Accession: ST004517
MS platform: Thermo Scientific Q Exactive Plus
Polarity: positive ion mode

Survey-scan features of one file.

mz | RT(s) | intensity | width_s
260.1601 | 51 | 1.2e6 | 4
351.1395 | 51 | 1.2e6 | 3
157.0607 | 51 | 1.2e6 | 5
391.1820 | 51 | 1.2e6 | 6
242.1019 | 51 | 1.1e6 | 9
290.1232 | 51 | 1.1e6 | 5
347.1922 | 51 | 1.1e6 | 3
284.1602 | 51 | 1.0e6 | 5
228.0977 | 51 | 9.7e5 | 9
294.1811 | 51 | 9.6e5 | 3
279.1336 | 51 | 3.1e6 | 7
190.0707 | 51 | 2.7e6 | 5
480.2180 | 51 | 2.2e6 | 4
327.1656 | 51 | 9.0e5 | 6
156.0654 | 51 | 7.0e5 | 8
294.1542 | 52 | 2.7e6 | 4
188.1755 | 53 | 9.0e5 | 5
309.1653 | 53 | 8.8e5 | 5
133.0968 | 53 | 6.1e5 | 6
82.0139 | 53 | 5.6e5 | 6
182.0447 | 54 | 1.4e6 | 2
87.0934 | 54 | 7.0e5 | 4
94.0450 | 54 | 6.7e5 | 5
110.0087 | 54 | 6.2e5 | 5
115.0501 | 54 | 5.6e5 | 6
115.0865 | 54 | 5.1e5 | 5
353.1914 | 54 | 3.3e6 | 4
335.1808 | 54 | 2.0e6 | 4
242.0423 | 54 | 1.7e6 | 8
238.1184 | 54 | 1.5e6 | 5
282.1908 | 54 | 1.3e6 | 2
173.1647 | 54 | 1.0e6 | 5
331.1971 | 54 | 1.0e6 | 4
189.0522 | 54 | 8.6e5 | 3
443.2019 | 54 | 8.4e5 | 5
89.1073 | 54 | 7.8e5 | 6
168.1229 | 54 | 7.4e5 | 5
279.1007 | 54 | 5.6e5 | 8
151.0352 | 54 | 4.8e5 | 5
235.1650 | 54 | 4.5e5 | 4
